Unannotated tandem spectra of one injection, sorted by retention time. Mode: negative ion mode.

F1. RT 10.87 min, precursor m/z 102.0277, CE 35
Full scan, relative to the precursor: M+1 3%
ion 59.0136: 6
ion 41.9982: 100

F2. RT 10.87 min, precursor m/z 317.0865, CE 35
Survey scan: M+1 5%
ion 173.0522: 10
ion 121.0440: 100
ion 102.0272: 3
ion 77.0543: 30

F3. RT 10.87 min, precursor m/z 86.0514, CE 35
ion 86.0511: 100
ion 53.9980: 3
ion 44.9979: 17
ion 41.9983: 5
ion 40.0063: 14

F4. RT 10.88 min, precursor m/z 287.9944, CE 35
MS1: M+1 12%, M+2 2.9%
ion 203.9727: 4
ion 143.9517: 4
ion 59.0136: 100

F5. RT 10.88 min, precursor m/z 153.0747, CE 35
ion 153.0746: 14
ion 110.9979: 3
ion 108.0815: 46
ion 106.0773: 44
ion 90.0710: 35
ion 88.0668: 100
ion 86.0511: 32
ion 69.9571: 3

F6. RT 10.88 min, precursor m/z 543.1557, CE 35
ion 369.0938: 100
ion 173.0525: 71

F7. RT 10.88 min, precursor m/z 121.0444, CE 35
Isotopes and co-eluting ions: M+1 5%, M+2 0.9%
ion 79.9571: 13
ion 79.0586: 81
ion 78.0578: 7
ion 77.0544: 100

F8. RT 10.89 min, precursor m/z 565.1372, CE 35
ion 565.1362: 5
ion 369.0939: 100
ion 173.0523: 85

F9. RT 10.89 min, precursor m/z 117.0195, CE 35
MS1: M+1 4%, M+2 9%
ion 59.0136: 100

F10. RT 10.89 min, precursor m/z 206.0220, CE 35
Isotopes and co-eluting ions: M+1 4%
ion 121.0441: 94
ion 102.0273: 7
ion 77.0544: 100
ion 61.9881: 50

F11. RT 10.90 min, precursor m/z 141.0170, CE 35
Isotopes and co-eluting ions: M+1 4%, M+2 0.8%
ion 59.0136: 100

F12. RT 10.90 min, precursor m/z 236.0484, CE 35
ion 151.0704: 8
ion 106.0772: 5
ion 88.0668: 5
ion 79.9571: 36
ion 61.9881: 100

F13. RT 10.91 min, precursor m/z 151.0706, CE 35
ion 151.0706: 10
ion 106.0774: 65
ion 88.0668: 100
ion 86.0512: 35

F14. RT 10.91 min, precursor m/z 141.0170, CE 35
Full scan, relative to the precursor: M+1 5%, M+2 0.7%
ion 60.0169: 100
ion 59.0136: 100

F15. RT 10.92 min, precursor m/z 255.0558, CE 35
ion 173.0524: 100
ion 154.9472: 5
ion 146.0699: 21
ion 106.0774: 13
ion 104.0617: 6

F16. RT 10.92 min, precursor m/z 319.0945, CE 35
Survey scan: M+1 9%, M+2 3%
ion 237.0911: 100
ion 106.9805: 4
ion 79.9571: 29

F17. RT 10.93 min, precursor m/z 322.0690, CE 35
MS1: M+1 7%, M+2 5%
ion 322.0686: 6
ion 237.0911: 100
ion 106.9805: 3
ion 79.9571: 32
ion 61.9880: 76

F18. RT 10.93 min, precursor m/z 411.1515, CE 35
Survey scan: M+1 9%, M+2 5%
ion 238.0942: 3
ion 237.0909: 100
ion 151.0704: 9
ion 79.9571: 6

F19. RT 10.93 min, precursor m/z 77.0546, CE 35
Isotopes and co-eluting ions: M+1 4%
ion 77.0544: 16
ion 59.0136: 100

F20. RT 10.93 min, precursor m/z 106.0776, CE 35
ion 106.0773: 88
ion 86.8787: 3
ion 78.9946: 4
ion 75.0625: 3
ion 74.9753: 4
ion 70.9097: 3
ion 60.0169: 17
ion 59.0135: 14
ion 56.9729: 3
ion 51.9387: 3
ion 46.0012: 47
ion 45.9931: 44
ion 44.9979: 100

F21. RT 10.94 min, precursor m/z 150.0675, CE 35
ion 150.0670: 12
ion 106.0772: 15
ion 105.0739: 68
ion 88.0667: 28
ion 87.0634: 100
ion 86.0511: 8
ion 85.0477: 36

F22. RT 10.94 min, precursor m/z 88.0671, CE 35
ion 88.0667: 50
ion 86.0511: 100
ion 44.9979: 15
ion 41.9982: 56

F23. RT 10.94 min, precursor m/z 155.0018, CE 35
ion 59.0135: 100

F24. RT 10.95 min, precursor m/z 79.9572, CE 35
ion 79.9570: 100
ion 78.2319: 24
ion 71.3964: 19
ion 64.6229: 17
ion 61.9702: 21
ion 53.3039: 22
ion 50.7280: 51
ion 42.7236: 19
ion 42.3197: 22

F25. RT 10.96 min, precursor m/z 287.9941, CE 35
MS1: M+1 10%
ion 143.9517: 4
ion 59.0136: 100

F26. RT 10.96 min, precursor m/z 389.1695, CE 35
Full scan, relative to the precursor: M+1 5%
ion 238.0942: 4
ion 237.0910: 100
ion 79.9571: 14

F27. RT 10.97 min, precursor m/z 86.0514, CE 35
ion 86.0511: 100
ion 69.2018: 17
ion 59.6735: 14
ion 56.7852: 16
ion 51.1713: 15
ion 50.7278: 35
ion 44.9979: 53
ion 44.8081: 15
ion 40.0064: 30

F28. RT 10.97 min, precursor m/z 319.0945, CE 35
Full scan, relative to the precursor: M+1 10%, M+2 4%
ion 278.0196: 4
ion 260.0090: 20
ion 239.0873: 7
ion 238.0946: 100
ion 237.0915: 28
ion 236.0089: 9
ion 233.0263: 5
ion 231.0106: 11
ion 217.9980: 4
ion 215.0155: 9
ion 199.9877: 3
ion 188.9999: 16
ion 173.0051: 8
ion 143.9519: 12
ion 106.9808: 4
ion 83.9308: 4
ion 79.9571: 37
ion 59.0136: 9

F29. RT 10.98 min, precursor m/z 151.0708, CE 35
ion 151.0706: 11
ion 106.0774: 66
ion 88.0668: 100
ion 86.0512: 35

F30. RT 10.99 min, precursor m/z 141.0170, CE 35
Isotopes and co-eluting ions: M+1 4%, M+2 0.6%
ion 59.0136: 100

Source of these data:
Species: Homo sapiens
Mass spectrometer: Thermo Orbitrap Fusion Lumos Tribrid
Preparation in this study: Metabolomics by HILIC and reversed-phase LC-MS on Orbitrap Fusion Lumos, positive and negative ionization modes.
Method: HILIC negative mode
Health: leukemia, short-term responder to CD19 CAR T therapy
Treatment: untreated control
Material: CAR-T cells
Sample: outcome: Short term responders
Data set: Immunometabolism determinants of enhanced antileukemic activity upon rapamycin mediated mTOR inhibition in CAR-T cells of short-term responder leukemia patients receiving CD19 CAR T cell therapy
